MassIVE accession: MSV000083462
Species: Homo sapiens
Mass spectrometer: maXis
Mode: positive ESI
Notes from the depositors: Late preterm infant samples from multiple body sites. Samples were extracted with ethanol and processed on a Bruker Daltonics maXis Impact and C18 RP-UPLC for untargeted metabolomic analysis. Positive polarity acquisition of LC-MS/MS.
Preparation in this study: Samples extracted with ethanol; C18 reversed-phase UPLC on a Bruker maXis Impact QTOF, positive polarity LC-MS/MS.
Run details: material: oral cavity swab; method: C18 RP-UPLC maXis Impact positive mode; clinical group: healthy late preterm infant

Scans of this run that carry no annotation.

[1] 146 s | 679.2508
20-100%: [337.105; 365.135; 366.139]
5-20%: [338.109]

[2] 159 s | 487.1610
20-100%: [209.078; 301.073]
5-20%: [302.074]
0-5%: [303.068]

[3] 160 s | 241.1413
20-100%: [105.034; 126.055]
5-20%: [77.039; 99.043; 111.033; 119.083; 133.101; 135.079; 141.021; 147.045; 171.038; 217.073; 241.140]

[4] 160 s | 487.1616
20-100%: [209.078; 301.073; 302.076]
5-20%: [210.081; 241.141; 261.060; 281.139; 285.072; 303.067]
0-5%: [267.118]

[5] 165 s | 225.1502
20-100%: [96.067; 179.155; 207.149]
5-20%: [91.054; 95.060; 105.032; 105.069; 109.073; 110.083; 123.081; 149.058; 149.098; 208.152; 223.142]

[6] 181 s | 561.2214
20-100%: [231.055; 249.065; 387.132]
5-20%: [213.044; 250.068; 337.102; 388.134; 389.144]
0-5%: [167.071; 405.143]

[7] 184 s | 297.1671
20-100%: [215.038; 295.150; 297.168]
5-20%: [105.036; 123.116; 145.048; 149.011; 151.077; 197.013; 202.106; 217.076; 231.053; 235.085; 295.121]

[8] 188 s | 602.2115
20-100%: [249.112]
5-20%: [250.115]

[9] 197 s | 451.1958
20-100%: [151.039; 167.071]
5-20%: [123.042; 137.059; 147.046; 152.041; 155.070; 175.076; 181.049; 233.078; 249.111; 275.082; 301.090; 347.154]

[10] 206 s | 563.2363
20-100%: [263.080; 301.095; 319.106]
5-20%: [245.070; 247.094; 267.156; 302.101; 320.110; 563.234]

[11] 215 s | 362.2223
20-100%: [105.033; 163.074]
5-20%: [89.059; 95.049; 102.068; 106.036; 133.085; 135.081; 137.059; 164.078; 167.070; 181.050; 245.069; 263.080]

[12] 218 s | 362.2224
20-100%: [105.033; 163.076; 233.092; 345.180]
5-20%: [106.039; 151.074; 164.079; 167.070; 168.074; 172.132; 181.050; 219.076; 346.183; 347.197]

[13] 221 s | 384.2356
20-100%: [105.033; 149.059; 197.012; 215.023; 267.053; 282.084; 285.063]
5-20%: [137.058; 151.038; 163.025; 179.000; 230.072; 239.093; 371.082]

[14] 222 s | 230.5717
20-100%: [105.033; 149.060; 179.002; 197.012; 215.022]
5-20%: [77.039; 95.049; 106.037; 150.063; 160.991; 163.027; 216.026]
0-5%: [198.016]

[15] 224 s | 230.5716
20-100%: [105.033; 149.059; 179.001; 197.012; 215.022]
5-20%: [77.038; 95.048; 106.037; 150.063; 160.991; 163.027; 216.025]

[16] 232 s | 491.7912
20-100%: [89.059; 124.081; 133.085; 144.079; 149.059; 151.040; 177.111; 197.014; 221.137; 279.125; 285.063; 301.099; 303.142; 489.269]

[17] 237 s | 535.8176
20-100%: [89.060; 133.086; 177.114; 277.102]
5-20%: [102.067; 144.078; 166.089; 181.049; 307.149; 325.128; 337.101; 365.136; 533.266; 534.270]

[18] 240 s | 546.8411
20-100%: [337.104]
5-20%: [89.059; 133.086; 181.051; 233.079; 338.108]

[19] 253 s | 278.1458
20-100%: [95.085; 155.107; 203.095; 219.091; 221.106; 229.074; 247.085; 265.094]
5-20%: [93.070; 109.102; 115.006; 137.096; 185.086; 211.061]

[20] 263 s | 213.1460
20-100%: [105.033; 149.059]
5-20%: [77.039; 95.049; 106.036; 107.086]

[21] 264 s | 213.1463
20-100%: [105.034; 149.059]
5-20%: [77.038; 95.049; 106.036; 135.115; 150.063]

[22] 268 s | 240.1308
20-100%: [105.033]
5-20%: [95.048; 106.037; 163.076]

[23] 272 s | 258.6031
20-100%: [105.033; 163.076; 179.002; 197.012; 215.023]
5-20%: [106.037; 160.991; 216.027]
0-5%: [95.049; 164.080; 229.040]

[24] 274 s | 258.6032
20-100%: [105.033; 163.076; 197.012; 215.023]
5-20%: [106.037; 160.991; 164.079; 179.002]

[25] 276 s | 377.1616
20-100%: [105.033; 197.012; 197.083; 215.023; 258.101; 295.085; 313.096]
5-20%: [145.071; 160.991; 179.001; 191.059; 206.088; 209.068; 277.075]

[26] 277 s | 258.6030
20-100%: [105.033; 163.075; 179.001; 197.012; 215.023]
5-20%: [106.037; 160.991; 191.059; 198.015; 216.026; 233.034]
0-5%: [164.078]

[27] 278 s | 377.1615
20-100%: [105.033; 179.001; 197.012; 197.084; 215.023; 258.101; 295.085; 313.096]
5-20%: [145.071; 160.992; 191.059; 206.089; 209.068; 277.075]

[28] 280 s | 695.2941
20-100%: [387.206; 457.173; 458.176]
5-20%: [287.078; 301.096; 367.205; 369.195; 459.176]
0-5%: [263.081; 365.139]

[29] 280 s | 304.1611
20-100%: [105.034; 179.002; 197.012; 215.024; 231.088; 247.085; 269.106; 287.117]
5-20%: [160.990; 191.058; 209.068; 229.074; 251.094; 271.123]

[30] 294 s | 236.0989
20-100%: [105.033; 171.032; 227.059]
5-20%: [77.038; 79.054; 95.047; 153.023; 163.076; 173.048; 181.056; 189.044; 201.043; 207.053; 209.051]

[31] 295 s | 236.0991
20-100%: [105.034; 163.074; 227.058]
5-20%: [95.048; 123.045; 153.024; 171.033; 189.046; 231.050]
0-5%: [203.064; 207.054]

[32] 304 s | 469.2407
20-100%: [261.110; 467.225; 469.239]
5-20%: [105.033; 125.096; 161.096; 165.053; 165.089; 211.093; 233.077; 247.079; 281.133; 437.216; 466.242]

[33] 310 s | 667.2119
20-100%: [337.104; 353.099]
5-20%: [338.109; 354.101]
0-5%: [335.182; 351.214; 353.229]

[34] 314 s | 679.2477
20-100%: [337.105; 353.099; 365.136; 366.138]
5-20%: [338.107; 349.198; 354.100]
0-5%: [335.184; 351.185; 351.216; 365.225]

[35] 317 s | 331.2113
20-100%: [105.033; 149.060]
5-20%: [125.096; 150.063; 165.055]
0-5%: [97.101; 121.027]

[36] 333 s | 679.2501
20-100%: [337.104; 365.135; 366.138]
5-20%: [338.107; 385.187]

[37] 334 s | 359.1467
20-100%: [105.033; 163.076]
5-20%: [106.033; 125.094; 147.045; 149.062; 245.071; 359.146]
0-5%: [107.081; 109.066; 123.080; 164.076; 187.133; 343.186]

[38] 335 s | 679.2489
20-100%: [337.105; 365.135]
5-20%: [338.108; 366.139]
0-5%: [367.142]

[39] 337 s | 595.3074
20-100%: [337.102; 592.412; 593.327; 595.310]
5-20%: [209.078; 279.155; 335.186; 351.173; 369.196; 377.191; 407.060; 407.205; 409.218; 592.363]

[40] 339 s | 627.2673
20-100%: [213.112; 227.128; 439.165; 453.179; 457.175; 624.033; 627.267]
5-20%: [263.080; 440.169; 458.179; 471.188; 542.009; 625.035; 625.311]

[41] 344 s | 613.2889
20-100%: [227.127; 263.082; 301.096; 425.185; 453.180; 611.334; 613.288]
5-20%: [125.095; 245.069; 285.104; 387.171; 426.188; 443.196; 471.185]

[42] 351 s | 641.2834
20-100%: [227.128; 263.080; 453.179; 454.182; 471.190; 641.283]
5-20%: [149.059; 228.132; 245.068; 301.092; 337.103; 415.163; 472.192; 639.340]

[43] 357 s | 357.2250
20-100%: [105.034; 121.028; 163.075; 179.071]
5-20%: [97.102; 105.070; 107.086; 125.097; 133.061; 133.099; 147.119; 149.061; 215.023; 355.282]

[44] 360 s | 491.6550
20-100%: [105.033; 149.060; 334.096; 475.106]
5-20%: [150.063; 197.012; 215.023; 267.054; 285.064; 335.099; 371.080; 389.090; 476.110]
0-5%: [184.073]

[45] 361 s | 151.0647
20-100%: [77.039; 95.049; 105.035]
5-20%: [106.038; 149.059]
0-5%: [96.052]

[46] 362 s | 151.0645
20-100%: [77.039; 95.049; 105.035]
5-20%: [106.038; 149.060]

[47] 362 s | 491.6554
20-100%: [105.033; 149.060; 334.097; 475.106]
5-20%: [150.063; 197.012; 215.023; 267.054; 285.064; 335.099; 371.080; 389.090; 476.109]
0-5%: [179.001]

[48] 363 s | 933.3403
20-100%: [619.224; 620.227]
5-20%: [469.047; 621.226; 637.234]

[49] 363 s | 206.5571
20-100%: [95.050; 105.034; 160.992; 179.002; 197.012]
5-20%: [77.039; 106.036; 117.002; 150.984; 168.996]
0-5%: [56.963]

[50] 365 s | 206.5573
20-100%: [105.034; 160.991; 179.002; 197.012]
5-20%: [77.039; 95.049; 106.036; 116.999; 150.983; 165.990; 168.994; 184.010; 198.016]
0-5%: [56.965]

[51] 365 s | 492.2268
20-100%: [105.033; 149.060; 334.096; 475.106]
5-20%: [150.063; 197.013; 215.022; 267.054; 285.065; 335.099; 371.080; 389.090; 476.109]

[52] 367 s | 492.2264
20-100%: [105.033; 149.059; 334.096; 475.106]
5-20%: [150.063; 197.011; 215.022; 267.053; 285.065; 335.099; 371.080; 389.088; 476.110]
0-5%: [184.072]

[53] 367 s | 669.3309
20-100%: [373.226; 391.236]
5-20%: [355.216; 371.209; 374.230; 392.239; 669.330]
0-5%: [337.104]

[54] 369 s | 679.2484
20-100%: [337.105; 365.136; 366.139]
5-20%: [338.108]
0-5%: [677.441]

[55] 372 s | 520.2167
20-100%: [149.059; 184.073]
5-20%: [105.033; 150.063; 185.076; 193.085]

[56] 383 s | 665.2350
20-100%: [337.104; 351.120]
5-20%: [338.107; 352.123]

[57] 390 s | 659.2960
20-100%: [337.105; 345.182; 346.183]
5-20%: [289.119; 291.097; 338.107; 347.158; 365.136]
0-5%: [657.361]

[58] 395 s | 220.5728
20-100%: [105.033; 179.002; 197.011; 215.023]
5-20%: [77.039; 95.048; 106.037; 150.984; 160.991; 168.993; 198.017; 216.024]

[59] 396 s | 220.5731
20-100%: [105.034; 179.002; 197.012; 215.023]
5-20%: [95.049; 106.037; 150.984; 160.990; 168.992; 216.023]
0-5%: [77.039]

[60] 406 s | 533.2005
20-100%: [105.033; 163.076; 301.109; 362.128; 399.111; 503.137; 504.141; 521.147]
5-20%: [164.079; 215.022; 363.130; 381.101; 400.115; 522.150]

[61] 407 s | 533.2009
20-100%: [105.033; 163.075; 301.109; 362.128; 399.111; 503.138; 504.140; 521.147]
5-20%: [164.079; 197.012; 215.023; 363.131; 381.101; 400.115]

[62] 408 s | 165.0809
20-100%: [77.038; 95.049; 105.034]
5-20%: [106.038]

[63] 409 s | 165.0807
20-100%: [77.038; 95.049; 105.035]
5-20%: [106.038]

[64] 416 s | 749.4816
20-100%: [89.062; 121.068; 133.089; 144.081; 166.095; 177.117; 247.212; 291.240; 451.241; 746.459; 746.964; 747.467]
5-20%: [221.144; 407.215]

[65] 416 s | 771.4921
20-100%: [771.482]
5-20%: [89.062; 133.089; 166.095; 177.117; 247.212; 291.240; 768.472; 768.979]
0-5%: [121.068; 144.081; 407.215; 451.241; 769.487]

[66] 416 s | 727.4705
20-100%: [89.062; 121.068; 124.083; 133.089; 144.081; 177.117; 247.212; 291.240; 724.445; 724.948; 725.451]
5-20%: [165.095; 166.095; 451.241]

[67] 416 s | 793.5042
20-100%: [793.496]
5-20%: [89.062; 133.089; 144.081; 166.095; 177.117; 247.212; 291.240; 790.485; 790.998; 791.504]
0-5%: [121.067; 407.214; 451.240]

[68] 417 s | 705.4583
20-100%: [89.062; 121.069; 124.085; 133.090; 144.081; 166.097; 177.118; 247.214; 291.241; 365.148; 451.244; 702.435; 702.939; 703.439]

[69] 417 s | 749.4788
20-100%: [749.473]
5-20%: [89.062; 133.090; 177.118; 247.213; 291.242; 746.463; 746.969]
0-5%: [121.068; 144.081; 166.097; 407.215; 451.244; 747.475]

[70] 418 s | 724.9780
20-100%: [89.062; 121.068; 133.090; 144.082; 166.095; 177.117; 247.213; 291.241]
5-20%: [124.085; 165.097; 188.109; 407.217; 451.244; 495.269]

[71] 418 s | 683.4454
20-100%: [89.062; 121.069; 133.090; 144.082; 177.118; 247.213; 291.242; 680.422; 680.925; 681.426]
5-20%: [124.085; 165.096; 166.096; 451.244]

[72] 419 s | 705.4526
20-100%: [705.447]
5-20%: [89.062; 133.091; 177.118; 247.214; 291.241; 365.148; 702.438; 702.938]
0-5%: [121.069; 144.082; 166.096; 451.244; 703.440]

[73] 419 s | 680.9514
20-100%: [89.063; 121.068; 133.090; 144.082; 177.118; 247.214; 291.242; 337.116; 365.149; 451.244]
5-20%: [147.085; 165.097; 166.096; 407.218]

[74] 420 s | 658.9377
20-100%: [89.062; 121.068; 133.090; 144.082; 166.097; 177.118; 247.214; 291.241; 407.218; 451.245]
5-20%: [124.085; 147.085; 165.096; 495.272]

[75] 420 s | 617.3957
20-100%: [617.389]
5-20%: [89.062; 133.090; 247.214; 540.022; 614.380; 614.882; 615.385]
0-5%: [121.068; 144.081; 177.118; 291.241; 478.004; 558.032]

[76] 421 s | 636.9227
20-100%: [89.062; 121.068; 133.090; 144.081; 147.086; 166.095; 177.118; 247.214; 291.242; 451.243]
5-20%: [102.070; 165.097; 221.146; 407.215]

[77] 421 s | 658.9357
20-100%: [89.062; 121.068; 133.090; 144.081; 165.097; 166.096; 177.118; 247.213; 291.241; 365.146; 451.245]
5-20%: [147.085; 407.215; 495.273]

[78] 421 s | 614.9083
20-100%: [89.062; 121.068; 133.090; 144.082; 147.086; 165.097; 166.097; 177.118; 247.214; 291.241; 319.235; 407.216; 451.242; 495.271]

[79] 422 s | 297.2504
20-100%: [81.072; 95.088; 109.104; 155.147; 169.127]
5-20%: [67.056; 79.057; 93.073; 107.088; 119.088; 127.115; 135.120; 170.130; 279.241]

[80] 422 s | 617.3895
20-100%: [617.387]
5-20%: [89.062; 121.068; 133.089; 177.117; 247.213; 319.234; 478.001; 540.020; 558.031; 614.378; 614.879; 615.381]
0-5%: [320.237]

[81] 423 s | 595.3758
20-100%: [595.374]
5-20%: [89.062; 121.067; 133.089; 247.212; 592.363; 592.865; 593.368]
0-5%: [147.084; 166.096; 177.118; 291.241; 407.213; 495.273]

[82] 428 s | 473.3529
20-100%: [473.354]
5-20%: [427.329]
0-5%: [89.061; 121.067; 133.090; 177.115; 251.085; 339.278; 340.284; 353.207; 371.224; 381.324; 428.334; 471.304]

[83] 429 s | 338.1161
20-100%: [105.036; 207.057; 273.109; 318.210; 338.116]
5-20%: [93.070; 95.086; 109.102; 251.081]

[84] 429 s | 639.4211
20-100%: [639.419]
5-20%: [89.062; 133.088]
0-5%: [121.068; 134.093; 144.081; 177.116; 247.213; 261.226; 337.109; 443.365; 636.388; 636.448; 637.405]

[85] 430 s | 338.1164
20-100%: [105.037; 251.087; 335.200; 338.115]
5-20%: [181.046; 207.058; 273.112; 277.096]

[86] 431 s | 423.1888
20-100%: [301.149; 420.290; 423.189]
5-20%: [353.211; 371.220; 421.293]
0-5%: [105.036; 133.088; 162.982; 163.050; 180.993; 302.151; 354.209; 372.223]

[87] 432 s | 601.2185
20-100%: [233.084; 381.104; 601.219]
5-20%: [382.108]
0-5%: [89.061; 121.066; 133.089; 177.116; 234.087; 261.118; 365.143; 479.178; 480.181; 599.374]

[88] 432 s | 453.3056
20-100%: [450.294; 450.800; 453.305]
5-20%: [89.062; 133.089; 177.114; 251.084; 451.297]
0-5%: [85.102; 149.064; 241.222; 277.102; 428.281; 428.788]

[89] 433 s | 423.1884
20-100%: [301.148; 371.222; 420.291; 423.188]
5-20%: [89.061; 105.037; 180.992; 302.150; 335.196; 353.208; 372.225; 415.194; 421.290]
0-5%: [121.109]

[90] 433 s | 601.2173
20-100%: [381.103; 601.218]
5-20%: [233.084; 479.178]
0-5%: [89.061; 133.089; 163.080; 177.116; 234.088; 365.146; 382.107; 409.131; 480.181; 599.369]

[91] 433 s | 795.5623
20-100%: [795.562]
0-5%: [89.061; 133.088; 177.118; 792.608; 793.542]
